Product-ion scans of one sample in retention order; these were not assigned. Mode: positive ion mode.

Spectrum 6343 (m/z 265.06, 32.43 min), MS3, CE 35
190.8718=3;204.9562=27;229.4222=3;235.0662=46;247.1295=100

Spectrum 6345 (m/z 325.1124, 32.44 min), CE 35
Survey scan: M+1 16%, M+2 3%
162.8248=9;252.9470=6;258.7625=14;268.1936=22;269.2937=15;270.9693=27;288.1325=9;288.8831=100
307.0653=21

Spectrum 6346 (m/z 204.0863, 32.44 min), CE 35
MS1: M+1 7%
95.8811=12;113.9611=60;125.9342=21;137.9778=25;144.0177=13;150.0219=10;155.9298=19;167.9578=100
186.0118=41

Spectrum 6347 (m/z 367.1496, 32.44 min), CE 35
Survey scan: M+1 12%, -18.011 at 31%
188.1135=3;205.0904=12;215.0748=4;217.1426=4;229.2011=33;230.2429=6;247.0865=41;271.0406=12
276.1300=12;283.2991=4;296.2258=6;301.1451=4;313.2274=11;331.1398=20;332.1407=3;349.1455=100
350.1996=14

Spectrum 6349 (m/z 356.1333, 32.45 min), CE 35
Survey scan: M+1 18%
310.1439=32;320.1818=4;338.1690=100

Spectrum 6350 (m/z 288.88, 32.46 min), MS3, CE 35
125.0131=48;127.1566=24;144.8050=33;162.9928=44;192.7222=40;195.0782=11;197.0025=42;207.2751=16
211.2458=18;216.1841=24;222.8717=11;225.0844=12;227.1873=14;243.2395=15;252.9543=100;271.1036=75

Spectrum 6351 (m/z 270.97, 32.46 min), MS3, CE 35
108.9501=8;110.7936=5;113.2388=9;126.8865=20;144.9882=14;160.8940=7;164.9854=18;178.9682=21
181.1624=6;186.8526=32;193.1631=38;211.3242=16;217.0943=10;228.9927=16;235.1909=84;241.2017=100
253.1386=10

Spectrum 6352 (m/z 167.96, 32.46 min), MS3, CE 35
98.0623=3;110.0254=100;121.9603=4;126.0259=54;126.9492=14;137.9583=12;150.0191=53

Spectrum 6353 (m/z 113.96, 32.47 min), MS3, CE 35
95.9552=100

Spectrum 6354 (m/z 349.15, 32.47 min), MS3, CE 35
143.9370=6;173.0154=5;202.0402=11;219.8136=3;229.1157=69;245.1433=3;253.2574=3;258.1415=5
271.1410=16;276.0888=11;283.0379=11;285.0737=4;301.2756=4;313.1675=11;331.1915=100;332.2355=23

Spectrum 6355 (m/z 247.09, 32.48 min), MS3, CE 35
144.0116=7;186.8055=7;202.4528=6;219.0960=4;229.1897=100;230.1647=21

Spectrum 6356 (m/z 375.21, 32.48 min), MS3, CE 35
231.1570=8;309.2551=100;332.1460=6;339.2221=11;357.1544=79

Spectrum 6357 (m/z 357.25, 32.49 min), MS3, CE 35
192.0007=6;309.1995=69;321.3044=5;339.1828=100

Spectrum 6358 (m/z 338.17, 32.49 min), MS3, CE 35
292.1441=23;310.1974=28;320.2318=100

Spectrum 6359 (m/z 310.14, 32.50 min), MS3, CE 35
143.8461=3;292.2292=100

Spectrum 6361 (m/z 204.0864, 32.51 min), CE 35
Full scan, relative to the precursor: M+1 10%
95.9456=13;96.9605=3;113.9588=59;125.9828=24;137.9885=27;143.9791=7;144.9536=4;149.9387=10
156.0268=18;168.0274=100;186.0532=42

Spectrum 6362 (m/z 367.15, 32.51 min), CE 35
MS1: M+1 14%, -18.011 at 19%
144.1335=3;187.9970=4;202.1147=7;205.0918=17;215.1770=6;229.1731=55;230.1393=10;247.1368=79
254.1877=4;258.0988=5;271.0260=25;276.0605=19;294.3141=5;296.2341=6;301.1368=7;313.2449=12
314.2757=5;331.1575=39;332.2160=7;349.1365=100;350.2011=24

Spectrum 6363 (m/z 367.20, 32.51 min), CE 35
187.0370=3;188.0916=5;202.1986=7;205.0387=26;215.1105=6;229.0562=47;230.0334=7;247.1154=92
254.1192=13;258.2645=7;271.1741=36;276.0456=27;277.0565=3;283.2137=3;294.1932=3;296.1107=11
301.2330=5;307.1630=4;313.0609=10;314.2628=7;321.0384=6;331.3488=40;332.3929=6;349.2142=100
350.2628=34

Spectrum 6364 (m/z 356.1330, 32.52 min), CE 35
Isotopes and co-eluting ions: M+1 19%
310.0920=29;320.1823=4;338.1418=100

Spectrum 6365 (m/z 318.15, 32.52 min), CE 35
179.8395=31;187.1790=10;204.9888=25;223.0364=4;237.2912=5;245.7204=9;247.0292=19;265.2272=13
301.0191=100

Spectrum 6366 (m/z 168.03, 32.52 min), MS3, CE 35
109.9391=100;121.9856=11;126.0346=55;126.9851=4;137.9563=19;149.9612=48

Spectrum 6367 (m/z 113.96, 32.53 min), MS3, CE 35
95.8717=100

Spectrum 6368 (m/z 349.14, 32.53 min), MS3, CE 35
148.2230=3;156.1495=3;172.9881=5;183.8034=6;202.0983=28;219.2175=7;229.1674=30;254.0973=4
270.9962=19;296.2734=5;313.3011=13;314.3001=8;331.1481=100;332.2594=20

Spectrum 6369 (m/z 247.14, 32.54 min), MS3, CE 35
144.0116=20;201.1497=13;202.2757=5;219.2175=4;229.1244=100;230.1604=15

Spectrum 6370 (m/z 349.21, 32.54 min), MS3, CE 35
172.8362=3;202.1858=23;229.2079=49;254.0424=4;258.2232=3;271.2124=13;276.1775=7;301.1509=3
313.3026=8;321.1379=6;331.2126=100;332.2130=15

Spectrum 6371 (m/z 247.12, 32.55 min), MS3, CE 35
143.9756=24;201.0344=6;202.0879=9;219.1212=7;229.1292=100;230.2271=18

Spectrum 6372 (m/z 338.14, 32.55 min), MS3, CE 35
244.1738=3;292.2915=28;310.1878=44;320.1470=100

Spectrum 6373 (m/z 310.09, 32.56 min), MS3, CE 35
292.2037=100

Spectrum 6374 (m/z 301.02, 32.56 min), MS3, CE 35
111.1795=21;205.0201=53;229.1562=23;247.2005=10;255.2434=85;264.6809=15;272.7526=30;283.0517=100

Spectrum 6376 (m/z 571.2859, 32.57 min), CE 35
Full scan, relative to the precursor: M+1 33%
188.1820=40;205.0299=100;391.3062=10;409.2507=4;439.3813=3;509.4853=4;527.4732=3;535.3947=5
540.0544=7;544.7573=3;551.0610=5;553.2072=51;554.5416=4;562.5992=4

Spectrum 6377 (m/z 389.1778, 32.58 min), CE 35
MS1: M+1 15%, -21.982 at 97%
227.1274=100;228.1631=4

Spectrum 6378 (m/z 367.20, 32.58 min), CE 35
144.0956=4;186.8302=3;188.0815=8;202.0371=6;205.0758=16;215.0848=7;229.1008=60;230.0209=15
247.0456=100;254.1469=7;258.1505=7;271.1380=40;276.0609=21;294.1736=4;296.2445=12;301.1525=9
313.1856=11;314.1829=8;331.1886=36;332.2550=7;349.1220=85;350.1810=28

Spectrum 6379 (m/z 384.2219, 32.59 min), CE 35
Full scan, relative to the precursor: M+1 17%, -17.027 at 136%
175.8799=5;187.0972=9;193.9122=3;204.1170=4;205.0522=34;252.0785=7;294.2042=35;315.0300=4
319.8943=7;325.0164=37;335.8911=9;338.1457=6;339.3306=7;349.2901=7;354.3699=4;366.1496=96
367.0479=100;374.8310=13

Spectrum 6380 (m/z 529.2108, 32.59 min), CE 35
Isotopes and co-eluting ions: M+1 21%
229.1797=12;247.0670=17;313.1695=5;331.2693=7;349.1334=9;350.0320=3;367.1595=100;493.3062=10
511.2834=34

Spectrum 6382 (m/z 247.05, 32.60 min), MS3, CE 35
144.0870=15;201.1355=3;202.1388=7;229.0820=100;230.1803=12

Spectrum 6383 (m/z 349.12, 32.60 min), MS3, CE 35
156.1561=6;173.2108=11;183.0678=5;202.0865=28;229.0741=29;247.0844=3;254.3306=11;258.0015=6
271.1548=20;276.1951=3;285.1721=3;301.1603=7;313.1443=4;321.4302=4;331.1603=100;332.1103=18

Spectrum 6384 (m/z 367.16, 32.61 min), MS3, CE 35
144.1478=11;187.9544=17;204.8340=8;210.1977=7;229.1020=43;230.1521=12;247.1785=82;254.1327=14
257.2404=11;266.8404=4;270.9128=24;282.9217=11;301.2367=7;313.1569=43;314.3825=7;331.1763=19
349.1324=100;350.0216=19

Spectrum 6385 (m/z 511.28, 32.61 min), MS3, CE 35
229.2515=34;259.3187=12;271.1323=55;349.2318=67;355.2015=25;373.1758=21;415.4538=19;429.7334=40
465.4231=22;476.0350=21;493.3858=100

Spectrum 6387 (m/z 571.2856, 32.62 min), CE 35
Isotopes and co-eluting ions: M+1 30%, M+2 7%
169.8884=4;188.1064=52;205.1299=100;347.9592=8;367.0076=8;371.3824=5;391.1934=11;483.0522=5
553.2280=21

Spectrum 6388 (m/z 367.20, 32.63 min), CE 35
144.1296=3;186.8454=3;188.1471=8;202.0173=5;205.0313=21;215.1334=3;229.1110=56;230.1770=10
247.0876=100;254.2128=6;258.1191=4;271.1539=35;276.0659=20;295.9831=6;301.1302=5;313.2211=10
314.1618=8;331.1438=45;332.2284=7;349.1686=92;350.2228=35

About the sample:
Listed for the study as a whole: food metagenome, blank sample
Instrument: LTQ-FT (Thermo Fisher Scientific)
Run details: organism: food metagenome; food: Honey
Data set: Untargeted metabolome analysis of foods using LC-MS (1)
